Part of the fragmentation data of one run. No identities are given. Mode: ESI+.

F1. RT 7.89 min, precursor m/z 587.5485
  90.9444 (158)
  104.9653 (518)
  132.9642 (231)
  158.9407 (187)
  172.9596 (373)
  176.0451 (177)
  186.9761 (385)
  240.9548 (200)
  254.9643 (204)
  437.1905 (200)
  474.3093 (144)
  519.2582 (4409)
  520.2628 (2069)
  521.2695 (369)
  585.4507 (506)
  585.5325 (362)
  587.5471 (10000)

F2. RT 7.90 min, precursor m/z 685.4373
  172.9586 (67)
  240.9495 (87)
  519.2590 (89)
  683.4373 (53)
  685.4371 (10000)

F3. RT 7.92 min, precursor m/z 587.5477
  104.9630 (394)
  123.0899 (156)
  132.9602 (146)
  158.9408 (192)
  160.9990 (170)
  166.9858 (137)
  172.9580 (164)
  176.0464 (406)
  186.9747 (253)
  214.9464 (156)
  240.9500 (137)
  254.9678 (232)
  266.9643 (160)
  437.1939 (150)
  514.4755 (146)
  519.2599 (4089)
  520.2628 (1272)
  521.2596 (309)
  585.4462 (609)
  585.5290 (356)
  587.5484 (10000)

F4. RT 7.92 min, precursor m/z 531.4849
  104.9631 (617)
  123.0872 (301)
  124.0919 (181)
  132.9626 (167)
  156.9662 (242)
  172.9589 (353)
  175.0152 (257)
  176.0468 (1127)
  184.8702 (176)
  186.9757 (235)
  228.9677 (193)
  315.1848 (172)
  392.3435 (230)
  458.3895 (669)
  459.4019 (419)
  529.2622 (196)
  529.3861 (262)
  531.4836 (10000)

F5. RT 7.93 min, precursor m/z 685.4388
  172.9584 (79)
  186.9756 (62)
  519.2578 (69)
  685.4380 (10000)

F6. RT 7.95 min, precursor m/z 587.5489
  104.9639 (630)
  132.9629 (301)
  172.9583 (415)
  175.0179 (143)
  184.8689 (246)
  186.9763 (459)
  214.9507 (166)
  254.9705 (181)
  474.3063 (143)
  514.4671 (185)
  519.2612 (4763)
  520.2620 (1277)
  585.4443 (508)
  585.5336 (417)
  587.5491 (10000)

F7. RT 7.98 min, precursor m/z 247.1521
  83.0300 (640)
  105.0013 (313)
  107.0336 (348)
  124.0611 (10000)
  148.0630 (2998)
  149.0656 (318)
  165.0930 (1101)
  176.9923 (322)
  206.1222 (309)

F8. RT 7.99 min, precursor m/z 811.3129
  172.9594 (397)
  254.9650 (367)
  493.3290 (425)
  532.0202 (476)
  796.5492 (5386)
  796.6802 (382)
  796.8026 (8213)
  796.9690 (425)
  797.0515 (10000)
  797.3027 (6147)
  797.5496 (2527)
  797.8066 (1088)
  798.0625 (520)
  807.5579 (1740)
  807.8059 (4578)
  808.0593 (5098)
  808.3101 (3125)
  808.5563 (1575)
  808.8033 (420)
  808.9498 (407)
  809.4491 (367)
  811.3110 (9995)

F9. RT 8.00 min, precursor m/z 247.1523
  66.0017 (308)
  83.0299 (514)
  107.0319 (1261)
  124.0613 (10000)
  148.0639 (2625)
  165.0922 (1015)

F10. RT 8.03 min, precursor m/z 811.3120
  454.9653 (414)
  554.3709 (533)
  670.4574 (397)
  782.2875 (506)
  782.5366 (547)
  793.7916 (438)
  796.5519 (6086)
  796.8004 (8847)
  797.0522 (8407)
  797.3030 (6578)
  797.5546 (3386)
  797.8009 (971)
  798.0475 (531)
  807.5576 (2066)
  807.8118 (3911)
  808.0598 (5702)
  808.3090 (3353)
  808.5549 (1603)
  808.8096 (1032)
  809.4539 (482)
  809.5521 (509)
  811.3145 (10000)

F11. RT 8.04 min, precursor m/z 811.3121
  454.9648 (312)
  473.9816 (308)
  512.6719 (323)
  583.8986 (341)
  670.4545 (364)
  796.5493 (4763)
  796.7991 (6323)
  797.0526 (9683)
  797.3036 (5459)
  797.5561 (2830)
  797.8053 (596)
  798.0565 (484)
  807.5541 (1542)
  807.7512 (564)
  807.8075 (1980)
  808.0568 (3618)
  808.3059 (3167)
  808.5612 (2052)
  808.8138 (761)
  809.0560 (521)
  809.3463 (382)
  811.3111 (10000)

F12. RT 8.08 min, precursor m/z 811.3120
  214.9501 (439)
  240.9506 (503)
  254.9651 (482)
  454.9666 (446)
  474.3097 (464)
  699.4863 (439)
  757.5229 (451)
  786.5405 (458)
  796.5438 (6254)
  796.8008 (10000)
  797.0505 (9969)
  797.3013 (7419)
  797.5524 (3823)
  797.8062 (1230)
  798.0557 (770)
  807.5547 (1824)
  807.8096 (5111)
  808.0598 (5181)
  808.3121 (5055)
  808.5630 (2088)
  808.8155 (1400)
  811.3135 (9404)

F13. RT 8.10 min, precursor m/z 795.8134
  467.8103 (4832)
  473.9752 (6187)
  474.3113 (5195)
  493.3275 (5537)
  493.6649 (5283)
  496.3222 (5225)
  513.0071 (4746)
  552.0338 (4519)
  554.3759 (5649)
  612.4096 (6553)
  699.9822 (5425)
  728.4974 (5312)
  758.5255 (4634)
  782.0484 (5850)
  782.2888 (7261)
  782.5368 (10000)
  782.7860 (6895)
  783.0381 (4575)
  793.5322 (5425)
  793.7854 (7544)
  794.0406 (7119)
  794.3004 (4661)

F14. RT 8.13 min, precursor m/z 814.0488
  172.9597 (280)
  228.9692 (333)
  254.9704 (292)
  474.3127 (320)
  782.0318 (276)
  796.5500 (5298)
  796.8010 (8740)
  797.0538 (7510)
  797.3060 (4878)
  797.5552 (2542)
  797.8016 (925)
  798.0448 (635)
  798.3066 (373)
  810.5400 (312)
  810.7177 (333)
  810.8088 (663)
  811.0605 (6011)
  811.3112 (10000)
  811.5618 (9990)
  811.8126 (5894)
  812.0682 (3257)
  812.3159 (1093)

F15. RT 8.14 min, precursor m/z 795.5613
  380.2370 (4951)
  415.9324 (4500)
  416.2722 (4250)
  467.3060 (6650)
  493.3256 (4600)
  493.6590 (5225)
  512.6737 (5649)
  532.0211 (4424)
  612.9203 (4900)
  670.4579 (5073)
  699.4750 (4424)
  757.9307 (4199)
  758.5223 (5923)
  765.1146 (5049)
  782.0351 (6299)
  782.2928 (10000)
  782.5300 (8301)
  782.7957 (4451)
  793.3374 (5352)
  793.5343 (5127)
  793.7862 (4976)
  794.0344 (8325)

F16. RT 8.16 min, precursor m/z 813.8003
  228.9676 (281)
  254.9686 (371)
  473.9737 (319)
  493.6610 (327)
  551.3732 (334)
  782.5452 (309)
  793.8053 (240)
  796.5498 (4048)
  796.8021 (6904)
  797.0536 (5796)
  797.3029 (4001)
  797.5530 (2446)
  797.8011 (1405)
  798.0593 (404)
  810.5432 (334)
  810.7982 (522)
  811.0604 (5132)
  811.3121 (10000)
  811.4319 (204)
  811.5629 (9702)
  811.8162 (5059)
  812.0629 (2998)

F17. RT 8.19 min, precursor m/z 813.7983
  380.2371 (236)
  641.4353 (228)
  685.4374 (290)
  758.5188 (292)
  796.5503 (3770)
  796.8022 (5508)
  797.0509 (5977)
  797.1428 (393)
  797.3010 (4741)
  797.5535 (2969)
  797.8034 (720)
  798.0649 (379)
  798.3198 (214)
  810.5550 (490)
  810.7997 (632)
  811.0610 (6040)
  811.3121 (9487)
  811.4057 (262)
  811.5623 (10000)
  811.8118 (6216)
  811.9414 (276)
  812.0645 (2649)

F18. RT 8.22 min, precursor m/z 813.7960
  172.9590 (301)
  214.9514 (283)
  467.8203 (274)
  473.9731 (254)
  612.9164 (287)
  685.4395 (389)
  686.4432 (316)
  796.5520 (3972)
  796.7999 (6753)
  797.0513 (6689)
  797.3032 (3879)
  797.5509 (2815)
  797.8065 (1354)
  798.0557 (407)
  810.8006 (272)
  811.0608 (6089)
  811.2215 (283)
  811.3127 (9834)
  811.4521 (283)
  811.5602 (10000)
  811.8115 (6602)
  812.0610 (3079)

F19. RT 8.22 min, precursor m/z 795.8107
  130.1355 (8418)
  240.9523 (5791)
  409.2599 (5508)
  435.2808 (7153)
  438.2887 (5918)
  474.3091 (6553)
  493.3240 (7373)
  493.6592 (6235)
  512.6780 (6011)
  513.0026 (8291)
  532.0198 (5664)
  699.4758 (7563)
  758.1141 (7720)
  758.3151 (5283)
  765.1228 (7090)
  782.0449 (6646)
  782.2943 (9717)
  782.5399 (10000)
  783.0327 (6011)
  787.0362 (5127)
  793.5384 (7754)
  793.7874 (7974)

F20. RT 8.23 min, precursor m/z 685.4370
  685.4362 (10000)

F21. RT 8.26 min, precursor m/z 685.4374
  685.4370 (10000)

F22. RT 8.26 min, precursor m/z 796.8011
  186.1018 (235)
  409.2583 (222)
  415.9305 (215)
  473.9753 (224)
  493.6558 (206)
  496.3237 (217)
  512.6623 (163)
  554.8714 (183)
  583.8965 (181)
  590.3921 (182)
  641.9329 (175)
  663.4515 (202)
  670.4620 (242)
  699.4796 (201)
  758.5311 (162)
  782.0381 (252)
  782.2935 (428)
  782.5399 (280)
  782.8010 (220)
  793.3472 (156)
  793.7842 (171)
  796.7997 (10000)

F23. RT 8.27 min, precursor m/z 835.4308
  685.4368 (10000)
  686.4404 (4458)
  687.4441 (1027)
  688.4445 (279)
  796.5468 (694)
  796.8014 (1058)
  797.0488 (1028)
  797.2991 (484)
  797.5491 (433)
  833.0764 (244)
  833.3204 (594)
  833.5706 (486)
  833.8220 (279)

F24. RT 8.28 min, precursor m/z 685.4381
  685.4375 (10000)

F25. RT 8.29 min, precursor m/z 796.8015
  117.0646 (173)
  380.2383 (214)
  409.2616 (213)
  415.9303 (171)
  416.2729 (219)
  435.2838 (268)
  467.3088 (185)
  513.0101 (239)
  525.3506 (169)
  554.3656 (163)
  583.3956 (199)
  612.9162 (176)
  641.4478 (266)
  663.4539 (203)
  670.4703 (170)
  699.4766 (217)
  728.5021 (186)
  782.2966 (350)
  782.5355 (544)
  782.7872 (310)
  793.5465 (172)
  796.8022 (10000)

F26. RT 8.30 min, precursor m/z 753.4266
  88.0814 (851)
  685.4378 (10000)
  686.4401 (5073)
  687.4431 (1104)

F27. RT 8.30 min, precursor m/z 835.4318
  173.0569 (208)
  685.4370 (10000)
  686.4414 (4580)
  687.4442 (1040)
  796.5494 (449)
  796.7977 (978)
  797.0511 (686)
  797.3009 (426)
  797.5540 (460)
  833.0800 (322)
  833.3240 (407)
  833.5722 (422)
  833.8232 (250)

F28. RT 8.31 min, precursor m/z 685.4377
  685.4373 (10000)

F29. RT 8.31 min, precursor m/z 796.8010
  137.0831 (177)
  409.2626 (218)
  435.2769 (192)
  438.2836 (228)
  473.9747 (245)
  493.3256 (208)
  496.3304 (240)
  532.0187 (191)
  554.3698 (173)
  554.8717 (212)
  583.3903 (210)
  583.8994 (177)
  607.3930 (180)
  612.4130 (343)
  663.4570 (206)
  670.4652 (204)
  757.5212 (177)
  782.2967 (260)
  782.5411 (322)
  786.5479 (194)
  794.3357 (225)
  796.8004 (10000)

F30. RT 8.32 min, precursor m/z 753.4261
  88.0817 (817)
  685.4373 (10000)
  686.4398 (5093)
  687.4432 (1301)

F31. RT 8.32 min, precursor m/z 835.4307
  173.0567 (237)
  175.0136 (201)
  685.4378 (10000)
  686.4407 (4512)
  687.4425 (1005)
  796.5451 (271)
  796.7985 (762)
  797.0499 (681)
  797.3004 (424)
  797.5491 (280)
  833.0798 (247)
  833.3221 (403)
  833.5735 (451)
  833.8315 (260)

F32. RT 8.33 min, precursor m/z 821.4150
  158.1315 (895)
  685.4374 (10000)
  686.4403 (4805)
  687.4455 (1037)
  797.2955 (279)
  797.5558 (210)

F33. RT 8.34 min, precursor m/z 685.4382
  685.4377 (10000)

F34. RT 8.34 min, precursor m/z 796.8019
  130.1351 (256)
  132.1127 (177)
  137.0833 (253)
  409.2603 (221)
  435.2776 (329)
  438.2815 (274)
  467.3038 (191)
  496.3230 (207)
  551.3334 (198)
  554.3715 (198)
  607.3910 (207)
  612.4120 (366)
  612.9177 (195)
  641.9400 (262)
  670.4529 (222)
  685.4308 (182)
  758.5252 (218)
  782.2855 (321)
  782.5350 (215)
  782.7899 (367)
  794.0339 (189)
  796.7999 (10000)

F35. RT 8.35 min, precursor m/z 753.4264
  88.0814 (875)
  685.4370 (10000)
  686.4409 (4763)
  687.4435 (1193)

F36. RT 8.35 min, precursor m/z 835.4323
  685.4379 (10000)
  686.4417 (4729)
  687.4430 (1069)
  796.5497 (385)
  796.7989 (517)
  797.0504 (504)
  797.3029 (334)
  797.5526 (205)
  833.3241 (240)
  833.5773 (375)
  833.8271 (238)

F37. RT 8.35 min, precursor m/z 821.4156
  158.1316 (927)
  685.4370 (10000)
  686.4415 (4727)
  687.4437 (1133)
  688.4454 (242)
  797.0522 (240)

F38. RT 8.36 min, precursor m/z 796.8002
  130.1335 (191)
  132.0764 (170)
  132.1151 (264)
  132.9623 (228)
  137.0824 (316)
  416.2648 (182)
  438.2810 (179)
  473.9753 (293)
  496.3268 (239)
  525.3463 (198)
  532.0158 (217)
  532.3492 (209)
  551.3294 (203)
  583.3869 (204)
  607.3907 (259)
  663.4514 (226)
  670.4581 (178)
  685.4419 (222)
  782.5421 (298)
  782.7910 (280)
  793.5441 (171)
  796.8019 (10000)

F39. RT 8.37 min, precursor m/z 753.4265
  88.0816 (917)
  685.4371 (10000)
  686.4406 (4795)
  687.4440 (1222)
  688.4421 (244)

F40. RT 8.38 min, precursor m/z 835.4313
  685.4375 (10000)
  686.4417 (4705)
  687.4449 (1102)
  796.5451 (227)
  796.8032 (369)
  797.0490 (283)
  797.3013 (212)
  797.5510 (219)

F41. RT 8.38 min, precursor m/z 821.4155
  158.1312 (678)
  685.4378 (10000)
  686.4410 (5103)
  687.4431 (1301)
  688.4498 (210)

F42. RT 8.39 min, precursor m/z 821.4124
  158.1315 (547)
  685.4357 (10000)
  686.4393 (4658)
  687.4420 (1245)

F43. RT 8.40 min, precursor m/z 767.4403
  101.0427 (203)
  102.0990 (2542)
  103.1024 (218)
  685.4352 (10000)
  686.4380 (5674)
  687.4402 (1252)
  688.4461 (215)

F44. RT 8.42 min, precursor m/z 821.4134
  158.1311 (753)
  685.4354 (10000)
  686.4406 (5210)
  687.4430 (1246)
  688.4508 (215)
  796.8021 (226)

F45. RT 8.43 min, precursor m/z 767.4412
  101.0414 (252)
  102.0992 (2499)
  103.1023 (253)
  110.0324 (206)
  685.4366 (10000)
  686.4387 (5049)
  687.4448 (1313)
  688.4454 (205)

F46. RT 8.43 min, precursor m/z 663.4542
  104.9640 (346)
  240.9486 (283)
  327.0634 (418)
  363.1672 (300)
  383.1357 (731)
  384.1403 (359)
  439.1997 (3547)
  440.2031 (1449)
  495.2628 (10000)
  496.2648 (3611)
  497.2818 (321)
  551.3242 (4856)
  552.3270 (2428)
  553.3346 (372)
  607.3867 (2795)
  608.3928 (1237)
  661.3604 (469)
  663.4534 (574)

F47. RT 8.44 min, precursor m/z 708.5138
  172.9598 (522)
  439.1988 (1656)
  440.2066 (303)
  495.2620 (7661)
  496.2641 (2559)
  497.2701 (544)
  551.3254 (10000)
  552.3300 (3140)
  553.3319 (883)
  607.3873 (7671)
  608.3914 (3494)
  609.4068 (515)
  663.4534 (4202)
  664.4580 (2029)
  665.4542 (515)

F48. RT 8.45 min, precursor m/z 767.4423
  101.0422 (229)
  102.0992 (3394)
  103.1019 (273)
  685.4372 (10000)
  686.4401 (5361)
  687.4421 (1309)

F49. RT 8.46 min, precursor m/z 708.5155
  186.9794 (543)
  383.1376 (283)
  439.2033 (2347)
  440.2021 (381)
  495.2640 (10000)
  496.2675 (2549)
  497.2630 (869)
  551.3274 (9004)
  552.3300 (4180)
  553.3324 (444)
  607.3912 (8901)
  608.3927 (2964)
  609.3931 (283)
  663.4557 (5688)
  664.4587 (2324)
  665.4587 (625)
  705.3792 (444)

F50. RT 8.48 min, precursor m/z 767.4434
  101.0421 (509)
  102.0996 (3323)
  685.4376 (10000)
  686.4398 (4780)
  687.4432 (1084)

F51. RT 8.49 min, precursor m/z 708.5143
  172.9579 (590)
  186.9745 (422)
  383.1347 (594)
  439.1958 (2238)
  440.2020 (562)
  495.2630 (9414)
  496.2661 (2734)
  497.2676 (794)
  551.3266 (10000)
  552.3317 (3806)
  553.3353 (641)
  607.3914 (9067)
  608.3926 (4592)
  609.3990 (771)
  663.4566 (4583)
  664.4552 (2029)
  665.4631 (1026)
  705.3719 (645)
  705.5029 (348)

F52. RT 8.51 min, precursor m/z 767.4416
  101.0419 (279)
  102.0989 (3438)
  103.1031 (309)
  104.9644 (327)
  685.4352 (10000)
  686.4380 (4641)
  687.4429 (987)
  688.4525 (264)
  703.4434 (215)
  724.2516 (203)
  765.4219 (223)

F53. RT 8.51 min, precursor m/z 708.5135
  104.9627 (459)
  134.9763 (352)
  172.9575 (598)
  186.9743 (636)
  254.9660 (385)
  439.2022 (1987)
  440.2071 (550)
  495.2613 (10000)
  496.2651 (2068)
  497.2704 (844)
  551.3268 (8701)
  552.3303 (3728)
  553.3386 (604)
  607.3898 (7490)
  608.3932 (4001)
  609.3911 (854)
  663.4551 (4856)
  664.4586 (2286)
  665.4524 (486)
  705.5035 (379)

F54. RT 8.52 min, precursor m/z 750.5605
  88.0813 (1193)
  685.4369 (10000)
  686.4399 (2751)
  687.4422 (623)
  703.4496 (211)

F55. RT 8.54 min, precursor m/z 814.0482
  685.4391 (207)
  728.9991 (248)
  796.5467 (3406)
  796.7993 (5186)
  797.0493 (4146)
  797.3018 (3455)
  797.5526 (1663)
  797.8038 (928)
  798.0584 (490)
  810.8061 (541)
  811.0583 (4827)
  811.3100 (10000)
  811.4544 (224)
  811.5593 (8076)
  811.7383 (275)
  811.8126 (6353)
  811.9153 (236)
  812.0638 (3088)
  812.3086 (1274)

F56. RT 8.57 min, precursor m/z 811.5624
  438.2787 (379)
  454.9665 (360)
  467.3067 (357)
  473.9755 (497)
  554.3683 (377)
  685.4333 (343)
  728.5092 (433)
  796.5508 (6066)
  796.7990 (8398)
  797.0510 (7805)
  797.3025 (5895)
  797.5549 (2940)
  797.8160 (894)
  798.0441 (416)
  807.5530 (884)
  807.8061 (2313)
  808.0554 (3097)
  808.3091 (2528)
  808.5524 (1750)
  808.8139 (680)
  809.4429 (401)
  811.5609 (10000)

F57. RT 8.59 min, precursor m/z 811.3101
  473.9771 (454)
  525.3455 (321)
  532.3502 (335)
  551.3685 (373)
  786.5518 (360)
  796.5466 (5010)
  796.8010 (7732)
  797.0515 (6870)
  797.3017 (3805)
  797.5511 (1769)
  797.8001 (970)
  798.0609 (341)
  807.5569 (1334)
  807.8080 (3240)
  807.9367 (333)
  808.0582 (3520)
  808.3093 (2714)
  808.5616 (1403)
  808.8105 (1030)
  809.0516 (418)
  809.5469 (439)
  811.3100 (10000)

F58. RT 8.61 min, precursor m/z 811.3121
  409.2606 (562)
  415.9323 (431)
  438.2823 (344)
  525.3484 (304)
  612.4047 (365)
  641.4372 (321)
  670.4625 (311)
  796.5470 (2786)
  796.8017 (5742)
  797.0501 (6201)
  797.3021 (3921)
  797.4109 (279)
  797.5479 (2085)
  797.7989 (726)
  798.0338 (323)
  807.5560 (1146)
  807.8054 (2529)
  808.0574 (2500)
  808.3082 (1415)
  808.5601 (1217)
  808.8002 (468)
  811.3104 (10000)

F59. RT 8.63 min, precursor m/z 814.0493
  493.3226 (212)
  782.5402 (239)
  796.5494 (3596)
  796.8019 (5991)
  797.0531 (4668)
  797.3063 (3486)
  797.5543 (2551)
  797.7216 (243)
  797.8069 (803)
  798.0579 (462)
  798.3056 (226)
  810.5698 (266)
  810.8054 (481)
  811.0621 (6133)
  811.3107 (10000)
  811.4572 (220)
  811.5640 (9170)
  811.7276 (382)
  811.8148 (6191)
  811.9464 (242)
  812.0660 (3496)
  812.3126 (1423)

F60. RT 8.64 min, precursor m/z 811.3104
  474.3044 (367)
  532.3546 (394)
  609.4136 (263)
  612.4171 (333)
  641.4316 (304)
  670.4495 (299)
  729.0023 (260)
  796.5490 (4579)
  796.8016 (7256)
  797.0515 (5862)
  797.3002 (4483)
  797.5556 (1913)
  797.8093 (575)
  798.0530 (396)
  807.5562 (1282)
  807.8065 (2872)
  808.0576 (3214)
  808.3085 (1866)
  808.5587 (1640)
  808.8105 (673)
  809.5591 (285)
  811.3126 (10000)

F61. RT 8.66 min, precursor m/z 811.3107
  409.2670 (333)
  493.3235 (321)
  496.3199 (458)
  554.3712 (383)
  559.5158 (508)
  583.3962 (520)
  728.4996 (365)
  796.5500 (3591)
  796.7990 (8018)
  797.0531 (7583)
  797.3019 (4717)
  797.5528 (1638)
  797.8000 (426)
  807.5531 (1243)
  807.8058 (3337)
  808.0580 (2917)
  808.3058 (3135)
  808.5581 (1410)
  808.8026 (779)
  809.0566 (351)
  809.3404 (317)
  811.3099 (10000)

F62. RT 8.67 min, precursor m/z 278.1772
  71.9472 (837)
  91.0239 (3999)
  105.0420 (2771)
  115.0270 (1632)
  117.0422 (3582)
  129.0445 (2477)
  141.0476 (1130)
  155.0626 (4009)
  178.0564 (1824)
  179.0666 (3557)
  190.0595 (1615)
  191.0653 (10000)
  192.0717 (2201)
  203.0700 (2820)
  204.0741 (3381)
  205.0808 (3582)
  206.0866 (1415)
  210.0302 (904)
  217.0865 (1532)
  218.0917 (4292)
  233.1152 (7617)
  278.1752 (1875)

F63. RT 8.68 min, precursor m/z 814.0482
  254.9682 (226)
  416.2662 (225)
  782.5351 (255)
  794.0388 (228)
  796.5487 (3059)
  796.7993 (5874)
  797.0510 (4312)
  797.3052 (2847)
  797.5468 (1974)
  797.7999 (759)
  798.0453 (364)
  810.5571 (260)
  810.8052 (453)
  811.0590 (4167)
  811.3100 (10000)
  811.4403 (205)
  811.5608 (8149)
  811.7417 (208)
  811.8100 (5698)
  811.9615 (275)
  812.0625 (4053)
  812.3158 (1591)

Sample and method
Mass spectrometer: impact HD
Study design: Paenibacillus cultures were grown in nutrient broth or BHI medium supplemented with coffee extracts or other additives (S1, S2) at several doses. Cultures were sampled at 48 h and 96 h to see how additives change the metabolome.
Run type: pooled QC
Title: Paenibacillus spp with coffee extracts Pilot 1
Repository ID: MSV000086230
